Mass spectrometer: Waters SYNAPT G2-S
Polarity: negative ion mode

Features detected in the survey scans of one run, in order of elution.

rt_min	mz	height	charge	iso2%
14.02	326.863	1.6e3	-	-
14.02	252.862	1.5e3	-	-
14.02	390.874	1.5e3	-	-
14.02	194.924	1.4e3	-	-
14.02	270.870	1.3e3	-	-
14.02	206.875	1.3e3	-	-
14.02	102.934	1.3e3	-	-
14.02	312.863	1.3e3	-	-
14.02	540.800	1.3e3	-	-
14.02	278.897	1.3e3	-	-
14.02	208.871	1.2e3	-	-
14.02	470.817	1.1e3	-	-
14.02	452.844	1.1e3	-	-
14.02	146.924	1.0e3	-	-
14.02	314.860	1.0e3	-	-
14.02	520.832	1.0e3	-	-
14.02	348.829	9.9e2	-	-
14.02	254.840	9.4e2	-	-
14.02	189.932	9.4e2	-	-
14.02	306.910	9.2e2	-	-
14.02	222.870	8.3e2	-	-
14.02	606.789	8.2e2	-	-
14.02	234.887	8.1e2	-	-
14.02	308.906	7.8e2	-	-
14.02	542.783	7.2e2	-	-
14.02	145.942	7.2e2	-	-
14.02	114.989	7.1e2	-	-
14.02	275.900	6.7e2	-	-
14.02	278.877	6.3e2	-	-
14.02	328.860	6.3e2	-	-
14.02	280.893	6.2e2	-	-
14.02	280.859	5.8e2	-	-
14.02	104.929	5.7e2	-	-
14.02	152.916	5.5e2	-	-
14.02	454.840	5.5e2	-	-
14.02	590.816	5.4e2	-	-
14.02	148.919	4.9e2	-	-
14.02	444.819	4.8e2	-	-
14.02	496.777	4.8e2	-	-
14.02	160.977	4.8e2	-	-
14.02	522.827	4.6e2	-	-
14.02	608.787	4.5e2	-	-
14.02	422.814	4.5e2	-	-
14.02	326.879	4.5e2	-	-
14.02	294.891	4.4e2	-	-
14.02	598.761	3.8e2	-	-
14.02	676.775	3.5e2	-	-
14.02	476.791	3.4e2	-	-
14.02	282.874	3.3e2	-	-
14.02	236.886	3.1e2	-	-
14.02	434.805	2.8e2	-	-
14.04	190.929	2.0e3	-	-
14.04	342.836	1.2e3	-	-
14.04	588.819	9.4e2	-	-
14.04	394.852	9.3e2	-	-
14.04	392.869	6.8e2	-	-
14.04	254.858	6.1e2	-	-
14.04	310.865	5.1e2	-	-
14.04	536.806	5.0e2	-	-
14.04	564.758	4.2e2	-	-
14.04	422.847	3.5e2	-	-
14.04	280.873	3.4e2	-	-
14.04	174.864	3.2e2	-	-
14.04	286.873	3.2e2	-	-
14.04	736.742	3.1e2	-	-
14.04	492.836	2.9e2	-	-
14.04	292.890	2.9e2	-	-
14.06	146.939	1.4e3	-	-
14.06	102.949	1.0e3	-	-
14.06	502.859	9.9e2	-	-
14.06	276.896	9.8e2	-	-
14.06	462.837	5.9e2	-	-
14.06	278.914	5.3e2	-	-
14.06	450.843	5.3e2	-	-
14.06	294.884	5.0e2	-	-
14.06	524.809	5.0e2	-	-
14.06	388.872	4.2e2	-	-
14.06	226.966	4.1e2	-	-
14.06	118.966	4.1e2	-	-
14.06	530.828	4.0e2	-	-
14.06	132.927	3.4e2	-	-
14.06	404.842	3.3e2	-	-
14.06	676.750	3.0e2	-	-
14.07	440.888	2.3e3	-	-
14.07	324.863	1.7e3	-	-
14.07	434.872	1.4e3	-	-
14.07	508.876	1.3e3	-	-
14.07	372.901	1.3e3	-	-
14.07	308.890	1.0e3	-	-
14.07	570.845	7.1e2	-	-
14.07	354.895	6.5e2	-	-
14.07	86.977	6.1e2	-	-
14.07	544.791	5.8e2	-	-
14.07	178.949	5.5e2	-	-
14.07	456.860	5.0e2	-	-
14.07	506.835	4.5e2	-	-
14.07	638.833	3.9e2	-	-
14.07	522.808	3.7e2	-	-
14.09	444.865	1.5e3	-	-
14.09	392.849	1.5e3	-	-
14.09	102.971	5.9e2	-	-
14.09	218.982	3.7e2	-	-
14.09	574.821	3.0e2	-	-
14.12	378.918	2.2e3	-	-
14.12	512.853	1.1e3	-	-
14.12	376.879	1.0e3	-	-
14.12	224.939	1.0e3	-	-
14.12	292.926	6.9e2	-	-
14.12	576.862	5.1e2	-	-
14.12	648.830	2.8e2	-	-
14.14	310.931	2.0e3	-	-
14.14	580.840	6.1e2	-	-
14.14	360.912	5.9e2	-	-
14.15	446.906	1.0e3	-	-
14.15	428.901	3.8e2	-	-
14.15	732.783	3.4e2	-	-
14.17	450.882	9.1e2	-	-
14.17	514.893	8.2e2	-	-
14.17	582.880	5.8e2	-	-
14.19	414.890	3.0e2	-	-
14.21	180.973	1.5e3	-	-
14.21	586.857	4.5e2	-	-
14.21	314.908	4.0e2	-	-
14.21	113.989	3.2e2	-	-
14.22	316.948	2.0e3	1	-
14.22	384.935	1.1e3	-	-
14.22	382.895	6.6e2	-	-
14.22	339.867	6.3e2	-	-
14.22	518.870	6.2e2	-	-
14.22	254.927	3.5e2	-	-
14.22	279.234	3.3e2	-	-
14.22	102.957	3.0e2	-	-
14.24	520.908	7.5e2	-	-
14.24	466.852	5.2e2	-	-
14.24	298.943	3.3e2	-	-
14.26	452.922	8.2e2	-	-
14.26	602.828	4.9e2	-	-
14.26	358.880	4.4e2	-	-
14.26	134.866	4.0e2	-	-
14.26	271.875	3.0e2	-	-
14.30	132.868	3.6e2	-	-
14.30	664.797	3.2e2	-	-
14.34	528.824	8.4e2	-	-
14.34	596.812	4.8e2	-	-
14.34	492.810	4.0e2	-	-
14.34	388.873	3.8e2	-	-
14.34	550.806	3.4e2	-	-
14.35	196.903	5.8e2	-	-
14.35	530.761	4.5e2	-	-
14.37	167.910	4.9e2	-	-
14.37	480.782	4.3e2	-	-
14.37	399.869	3.3e2	-	-
14.39	409.824	5.5e2	-	-
14.39	148.920	5.3e2	-	-
14.39	456.862	4.5e2	-	-
14.39	241.911	4.1e2	-	-
14.39	396.873	3.0e2	-	-
14.41	498.792	8.2e2	-	-
14.41	132.905	6.5e2	-	-
14.41	608.707	4.5e2	-	-
14.41	432.801	3.6e2	-	-
14.42	508.747	9.4e2	-	-
14.42	296.846	8.4e2	-	-
14.42	362.817	5.2e2	-	-
14.42	574.740	3.2e2	-	-
14.42	408.858	3.0e2	-	-
14.42	724.659	3.0e2	-	-
14.44	560.763	6.7e2	-	-
14.44	206.851	5.4e2	-	-
14.44	458.800	5.3e2	-	-
14.44	630.688	3.5e2	-	-
14.44	678.691	2.8e2	-	-
14.46	466.820	3.9e2	-	-
14.46	548.773	3.5e2	-	-
14.46	180.900	2.9e2	-	-
14.49	294.830	2.3e3	1	-
14.49	102.949	1.6e3	-	-
14.49	576.735	1.0e3	1	36
14.49	218.869	8.3e2	-	-
14.49	338.840	7.5e2	-	-
14.49	406.827	5.8e2	-	-
14.49	474.781	5.7e2	-	-
14.49	654.677	3.8e2	-	-
14.49	330.807	3.2e2	-	-
14.49	364.834	3.2e2	-	-
14.49	499.792	2.9e2	-	-
14.49	780.695	2.9e2	-	-
14.49	638.705	2.8e2	-	-
14.50	262.858	1.6e3	-	-
14.50	222.846	7.0e2	-	-
14.50	440.760	5.6e2	-	-
14.50	477.811	5.2e2	-	-
14.50	408.789	5.1e2	-	-
14.50	268.851	4.3e2	-	-
14.50	364.799	4.0e2	-	-
14.50	276.896	3.9e2	-	-
14.50	528.788	3.2e2	-	-
14.52	250.840	1.0e3	-	-
14.52	308.863	8.7e2	-	-
14.52	339.839	5.1e2	-	-
